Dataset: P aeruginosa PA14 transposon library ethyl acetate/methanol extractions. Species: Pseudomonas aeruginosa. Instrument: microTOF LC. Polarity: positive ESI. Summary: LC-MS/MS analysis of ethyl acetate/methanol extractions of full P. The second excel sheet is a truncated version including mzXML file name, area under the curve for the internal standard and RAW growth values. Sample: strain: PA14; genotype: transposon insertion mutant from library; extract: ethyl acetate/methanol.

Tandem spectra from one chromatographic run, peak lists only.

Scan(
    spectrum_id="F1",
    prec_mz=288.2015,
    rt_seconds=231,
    peak_mz=[132.048,134.846,145.054,146.057,147.073,156.083,158.061,159.069,160.075,162.053,163.060,170.062,172.074,173.081,174.060,175.063,176.065,183.070,184.077,185.082,186.089,187.094,188.071,196.080,198.090,199.100,200.102,202.097,210.094,212.111,226.126,268.169,270.185,271.193,286.182],
    relInt=[6,4,4,8,5,7,14,88,17,18,11,11,30,5,12,19,15,14,42,9,34,4,13,6,42,6,5,7,6,8,5,11,100,9,63]
)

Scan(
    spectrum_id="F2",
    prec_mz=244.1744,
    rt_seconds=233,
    peak_mz=[144.069,146.067,147.068,158.054,159.068,160.072,168.078,172.077,173.086,175.064,184.078,185.083,186.075,242.156,244.171],
    relInt=[2,3,2,4,45,7,4,15,5,5,10,6,2,19,100]
)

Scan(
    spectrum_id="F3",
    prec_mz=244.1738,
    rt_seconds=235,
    peak_mz=[130.093,146.062,147.065,159.068,160.076,172.079,173.082,174.083,175.060,184.076,185.082,186.080,188.064,242.153,244.170],
    relInt=[2,2,2,41,6,19,8,2,14,16,5,4,2,8,100]
)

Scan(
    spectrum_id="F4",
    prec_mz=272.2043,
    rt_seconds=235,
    peak_mz=[159.069,160.074,168.083,172.079,173.079,174.087,175.062,184.076,185.083,186.095,198.093,200.110,270.185,272.201],
    relInt=[48,8,5,28,7,4,7,24,21,14,5,3,52,100]
)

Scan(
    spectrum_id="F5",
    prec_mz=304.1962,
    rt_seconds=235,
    peak_mz=[106.070,146.062,158.060,159.076,160.071,162.061,163.114,164.971,172.075,174.057,175.063,175.828,176.064,176.911,177.072,178.062,183.077,184.079,186.064,188.069,189.076,196.081,198.099,199.079,200.073,201.075,212.123,224.124,240.136,256.169,284.183,285.186,286.180,287.181,301.295,302.190],
    relInt=[8,8,17,11,6,13,8,12,11,9,9,9,6,10,8,10,6,21,5,9,8,10,8,11,7,14,7,6,12,6,15,6,100,14,6,18]
)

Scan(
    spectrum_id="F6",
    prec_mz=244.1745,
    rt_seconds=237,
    peak_mz=[130.065,158.058,159.069,160.074,168.085,172.078,173.083,175.065,184.078,185.082,186.088,242.156,244.172],
    relInt=[2,2,45,7,2,13,3,2,19,10,5,18,100]
)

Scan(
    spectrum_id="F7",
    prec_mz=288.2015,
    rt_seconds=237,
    peak_mz=[129.070,144.045,146.060,147.065,158.059,159.069,160.075,162.057,163.063,170.066,171.070,172.080,173.087,174.053,175.063,176.067,183.066,184.073,185.087,186.078,188.074,189.078,197.092,198.091,199.096,201.087,202.079,210.085,212.110,226.125,228.134,240.139,268.177,270.180,286.179,288.198],
    relInt=[2,2,2,2,4,25,3,8,4,3,2,8,2,3,12,7,3,15,3,4,3,2,2,10,4,2,2,2,3,2,2,2,2,4,26,100]
)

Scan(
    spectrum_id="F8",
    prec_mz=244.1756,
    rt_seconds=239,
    peak_mz=[159.069,160.073,172.075,173.080,184.080,185.083,242.154],
    relInt=[100,12,44,7,8,7,9]
)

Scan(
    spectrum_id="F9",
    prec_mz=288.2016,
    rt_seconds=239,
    peak_mz=[97.104,130.066,146.062,154.072,158.059,159.070,160.074,162.053,163.061,169.086,171.068,172.075,174.054,175.063,176.066,183.068,184.076,185.081,186.071,188.078,189.075,196.078,198.093,199.098,200.086,201.079,202.090,212.104,213.106,226.122,240.141,241.141,244.043,270.190,271.185,286.179],
    relInt=[4,5,12,5,25,65,10,40,11,5,6,26,8,36,18,22,34,25,9,13,8,6,53,8,5,10,8,17,5,11,12,5,4,9,6,100]
)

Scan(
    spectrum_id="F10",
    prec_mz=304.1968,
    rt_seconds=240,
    peak_mz=[158.061,159.071,160.080,162.053,175.061,176.069,184.075,185.082,186.062,198.096,216.075,286.180,287.184,304.194],
    relInt=[7,18,12,8,10,19,5,6,5,12,4,100,13,10]
)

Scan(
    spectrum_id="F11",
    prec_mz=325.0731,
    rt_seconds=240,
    peak_mz=[70.995,100.028,107.070,118.035,120.044,134.943,140.070,146.027,159.008,172.045,178.032,180.047,185.082,190.032,195.091,198.139,199.037,215.122,222.005,261.119,279.146,282.147,289.127,293.971],
    relInt=[7,8,8,7,14,8,9,48,6,42,8,17,6,100,12,7,14,8,5,10,10,6,9,7]
)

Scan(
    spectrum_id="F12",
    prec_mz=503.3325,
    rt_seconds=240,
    peak_mz=[160.087,186.090,212.132,230.118,244.171,245.174,260.164,348.149,373.117,461.373],
    relInt=[4,7,5,4,100,13,28,5,6,6]
)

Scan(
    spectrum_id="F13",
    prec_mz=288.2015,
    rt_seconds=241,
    peak_mz=[120.044,130.066,146.063,158.057,159.069,160.074,162.056,163.056,167.075,170.066,171.065,172.074,174.059,175.063,176.073,183.067,184.076,185.081,186.084,187.092,188.074,197.080,198.093,199.099,200.074,201.083,202.085,211.093,212.110,228.134,240.132,268.165,270.181,271.178,286.180,288.197],
    relInt=[4,6,6,5,32,7,18,3,3,3,2,14,3,21,6,10,22,10,13,2,8,2,28,5,5,3,3,3,6,3,3,2,5,3,39,100]
)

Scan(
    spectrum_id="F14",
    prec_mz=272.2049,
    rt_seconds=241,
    peak_mz=[145.054,158.061,159.068,160.076,161.069,168.082,170.067,172.075,173.082,175.061,184.077,185.081,186.090,198.096,270.186],
    relInt=[4,7,100,10,6,12,4,47,12,13,73,38,23,10,90]
)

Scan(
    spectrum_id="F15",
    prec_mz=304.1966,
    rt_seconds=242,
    peak_mz=[135.069,146.057,158.064,159.068,162.053,171.072,172.079,175.067,176.071,184.078,186.057,198.099,202.093,226.126,252.023,286.183,287.179,304.192],
    relInt=[4,8,10,21,7,5,7,9,23,10,10,11,4,4,4,100,26,13]
)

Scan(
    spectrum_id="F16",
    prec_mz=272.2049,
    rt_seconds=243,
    peak_mz=[144.043,158.060,159.069,160.071,168.082,172.077,173.083,184.076,185.083,186.090,188.062,198.093,270.186],
    relInt=[5,10,77,17,18,52,8,61,38,34,5,11,100]
)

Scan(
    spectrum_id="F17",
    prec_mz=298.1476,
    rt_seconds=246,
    peak_mz=[120.044,131.069,132.078,146.054,159.073,160.072,162.102,170.984,172.078,173.074,176.073,183.128,184.069,186.055,188.060,198.073,204.934,212.029,212.104,217.071,260.162,275.030,296.203],
    relInt=[25,16,25,23,69,17,33,20,100,27,34,18,19,16,22,22,19,18,32,18,18,27,63]
)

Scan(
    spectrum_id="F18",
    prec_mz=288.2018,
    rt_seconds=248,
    peak_mz=[130.067,144.048,146.063,147.067,156.078,158.061,159.068,160.072,162.055,163.060,172.076,173.078,174.058,175.064,176.070,183.068,184.075,185.084,186.085,187.093,188.073,189.079,198.091,199.093,202.085,212.112,240.140,270.189,286.181],
    relInt=[5,6,10,7,6,31,100,18,28,9,48,8,12,40,11,19,55,7,33,7,13,5,49,12,8,4,10,6,92]
)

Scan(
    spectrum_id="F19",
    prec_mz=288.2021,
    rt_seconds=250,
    peak_mz=[130.066,143.071,144.047,146.061,147.069,156.080,158.060,159.069,160.073,162.056,171.070,172.076,174.058,175.062,176.069,183.071,184.075,185.084,186.084,187.074,188.072,189.076,198.090,199.093,202.086,212.107,213.109,226.116,240.141,268.175,270.185,286.181],
    relInt=[8,4,4,16,5,7,39,100,29,33,5,37,12,50,7,16,63,11,36,6,17,9,37,11,14,16,8,5,12,6,11,97]
)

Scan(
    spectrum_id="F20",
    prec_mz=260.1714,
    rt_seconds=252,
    peak_mz=[146.061,147.069,175.065,176.069,188.072,189.078],
    relInt=[16,17,100,13,21,4]
)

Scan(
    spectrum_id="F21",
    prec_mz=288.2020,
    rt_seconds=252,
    peak_mz=[130.064,132.080,146.061,147.073,158.060,159.068,160.078,162.054,170.059,171.068,172.076,173.083,174.056,175.062,176.070,183.069,184.075,185.083,186.083,188.070,189.074,198.090,199.099,200.102,212.106,213.110,214.111,226.120,240.139,270.177,286.180],
    relInt=[4,5,13,5,17,65,8,23,7,4,37,5,10,38,13,12,46,13,29,15,5,47,9,6,11,5,4,5,11,7,100]
)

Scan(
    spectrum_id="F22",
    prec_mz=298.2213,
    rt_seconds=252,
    peak_mz=[144.068,158.055,159.070,160.071,161.067,162.058,172.075,173.074,174.090,176.064,179.028,183.072,185.065,187.903,188.077,199.091,200.100,211.093,212.113,218.077,222.077,226.122,255.118,265.141,296.195],
    relInt=[18,27,100,33,22,16,100,13,15,9,12,10,13,16,22,23,20,11,10,13,11,9,11,13,31]
)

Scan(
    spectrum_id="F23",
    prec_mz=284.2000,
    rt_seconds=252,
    peak_mz=[118.062,130.062,144.043,146.057,147.073,156.076,158.061,159.068,160.074,162.055,168.080,171.068,172.075,173.081,174.056,175.061,176.074,183.068,184.077,185.086,186.060,188.069,196.077,197.085,198.091,199.095,200.069,202.086,211.102,212.107,214.117,216.097,226.120,240.136,268.164,284.198],
    relInt=[7,12,9,21,5,7,39,53,5,46,13,11,26,11,27,19,18,32,81,26,41,26,8,6,100,17,5,22,6,32,7,6,17,10,9,13]
)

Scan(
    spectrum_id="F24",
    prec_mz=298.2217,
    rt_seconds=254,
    peak_mz=[110.983,130.072,146.070,158.057,159.068,160.090,172.076,173.081,175.059,184.096,188.072,191.070,196.072,197.109,198.094,199.100,212.086,216.096,217.081,235.095,290.126,296.206,298.221],
    relInt=[6,5,6,5,56,4,33,9,8,5,9,6,4,6,7,5,4,6,4,5,10,14,100]
)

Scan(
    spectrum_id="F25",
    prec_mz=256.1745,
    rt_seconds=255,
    peak_mz=[117.054,120.045,132.042,145.055,146.060,147.069,159.071,160.071,162.061,167.057,168.088,172.077,173.083,175.065,176.071,184.082,186.059,188.069,189.079,190.085,197.073,200.069,202.086,216.021,216.931,228.092,234.937,239.751],
    relInt=[7,7,5,6,12,14,25,6,5,6,7,21,5,100,11,10,87,13,6,4,4,22,7,5,5,6,5,4]
)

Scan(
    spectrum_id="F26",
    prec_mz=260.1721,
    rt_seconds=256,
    peak_mz=[146.061,147.069,175.065,176.068,188.072,189.076],
    relInt=[18,17,100,12,21,5]
)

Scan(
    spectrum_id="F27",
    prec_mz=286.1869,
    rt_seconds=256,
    peak_mz=[144.048,146.060,156.078,158.062,159.070,160.075,162.056,170.066,171.067,172.077,173.085,174.056,175.063,176.070,183.070,184.076,185.083,186.081,188.072,189.078,197.083,198.091,199.098,200.095,202.086,210.091,212.107,214.121,226.122,240.140,254.163,268.172,284.198],
    relInt=[6,18,12,36,93,13,34,8,7,39,6,8,30,15,35,100,46,7,13,4,6,92,15,4,8,4,16,5,11,12,4,8,9]
)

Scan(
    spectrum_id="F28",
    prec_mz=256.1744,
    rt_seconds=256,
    peak_mz=[146.061,147.076,152.951,154.063,156.089,157.086,158.062,159.070,162.045,168.089,172.070,173.073,174.057,175.064,176.073,184.079,185.081,186.057,188.072,190.085,192.067,198.094,198.921,200.073,201.084,202.088,203.095,223.085,230.070,234.939,239.938,240.146,252.949,256.172],
    relInt=[26,19,6,7,7,9,5,60,5,7,6,8,9,81,8,48,13,100,22,4,6,4,5,6,6,5,5,6,6,9,6,6,6,22]
)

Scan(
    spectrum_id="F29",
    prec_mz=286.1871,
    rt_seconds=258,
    peak_mz=[116.052,130.067,144.045,145.054,146.063,156.083,158.062,159.069,160.075,162.058,172.076,173.079,174.058,175.062,176.072,177.069,183.069,184.077,185.084,186.087,188.073,196.077,197.082,198.092,199.097,202.089,212.107,214.120,226.127,240.141,268.175,270.185,284.201],
    relInt=[5,4,7,6,12,7,27,100,14,27,46,9,7,31,14,4,31,78,24,28,11,7,6,72,10,8,15,5,10,9,5,6,9]
)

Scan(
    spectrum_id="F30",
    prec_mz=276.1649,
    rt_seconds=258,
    peak_mz=[147.069,159.068,160.071,161.078,162.058,172.077,173.077,175.064,176.062,186.092,188.072,189.077,202.088,214.123,273.202,274.183,276.163],
    relInt=[7,40,11,7,5,12,7,57,8,11,17,6,7,9,19,100,10]
)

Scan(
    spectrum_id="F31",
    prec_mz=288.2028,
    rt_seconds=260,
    peak_mz=[130.066,146.060,158.061,159.068,160.074,162.056,172.077,173.081,175.063,176.071,183.069,184.075,185.082,186.088,188.071,198.093,199.095,214.122,226.121,240.139,270.185,286.182],
    relInt=[9,7,20,100,13,27,31,11,24,15,20,38,12,38,9,33,5,7,5,5,5,52]
)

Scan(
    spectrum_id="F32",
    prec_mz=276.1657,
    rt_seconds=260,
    peak_mz=[146.060,147.067,158.058,159.070,160.073,162.054,172.076,175.064,176.067,186.089,187.097,188.071,202.086,273.205,274.182,276.164],
    relInt=[4,8,4,33,4,8,6,35,9,14,4,9,4,13,100,9]
)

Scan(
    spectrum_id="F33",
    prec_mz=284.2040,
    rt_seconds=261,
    peak_mz=[130.068,144.045,145.054,146.061,156.078,158.059,159.068,160.076,162.053,171.070,172.075,173.083,174.057,175.062,183.067,184.076,185.081,186.070,188.071,197.086,198.091,199.094,200.073,201.084,212.106,226.122,240.139,268.170],
    relInt=[5,6,7,15,5,30,59,13,20,7,29,6,14,15,31,90,16,8,9,6,100,13,14,7,23,17,15,10]
)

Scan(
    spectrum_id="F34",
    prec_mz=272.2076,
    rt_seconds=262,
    peak_mz=[159.070,160.072,168.082,172.078,173.083,184.077,185.083,186.091,198.091,270.187],
    relInt=[80,11,12,56,13,75,37,21,5,100]
)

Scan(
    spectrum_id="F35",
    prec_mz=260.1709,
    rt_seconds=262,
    peak_mz=[146.060,147.069,148.073,175.064,176.068,186.056,188.073,189.079,258.150],
    relInt=[20,17,4,100,18,13,27,6,7]
)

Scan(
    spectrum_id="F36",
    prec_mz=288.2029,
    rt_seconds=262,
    peak_mz=[130.068,146.061,158.061,159.069,160.074,162.056,172.077,173.080,174.060,175.063,176.072,183.070,184.077,185.082,186.091,188.073,198.093,199.097,200.105,212.108,226.123,270.186,286.182],
    relInt=[4,7,19,100,15,40,36,7,4,26,9,13,25,10,28,7,37,8,5,8,4,8,54]
)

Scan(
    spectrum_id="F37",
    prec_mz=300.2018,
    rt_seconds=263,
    peak_mz=[78.052,130.064,132.056,158.066,159.068,160.074,162.056,172.077,173.093,174.080,176.071,178.049,184.075,198.098,199.087,210.066,212.110,216.058,298.218],
    relInt=[4,7,4,10,34,4,10,47,9,9,12,7,9,9,4,5,13,5,100]
)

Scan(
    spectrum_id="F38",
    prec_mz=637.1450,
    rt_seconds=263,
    peak_mz=[100.015,171.135,175.070,176.073,188.069,215.768,247.019,259.156,260.165,261.164,263.111,274.930,276.925,278.923,282.972,287.018,289.005,292.018,293.010,293.938,294.943,307.023,332.012,333.990,334.988,353.007,408.014,457.125,458.994,465.283,492.152,494.151,536.091,537.094,538.071,593.131],
    relInt=[10,8,14,8,14,11,7,12,100,18,8,8,13,20,7,16,11,9,11,9,37,14,10,34,9,9,9,8,10,8,11,8,53,40,16,9]
)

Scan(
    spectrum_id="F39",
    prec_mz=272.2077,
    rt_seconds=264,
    peak_mz=[158.059,159.069,160.073,168.080,172.077,173.081,184.077,185.083,186.090,198.092,270.186],
    relInt=[5,100,15,16,64,14,94,51,16,9,100]
)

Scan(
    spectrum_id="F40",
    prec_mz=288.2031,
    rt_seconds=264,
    peak_mz=[146.060,158.060,159.070,160.073,162.056,172.076,173.083,175.064,176.070,183.068,184.075,185.083,186.091,188.072,198.091,200.105,270.185,286.181],
    relInt=[5,13,100,11,19,27,5,15,6,4,12,4,30,8,12,4,6,21]
)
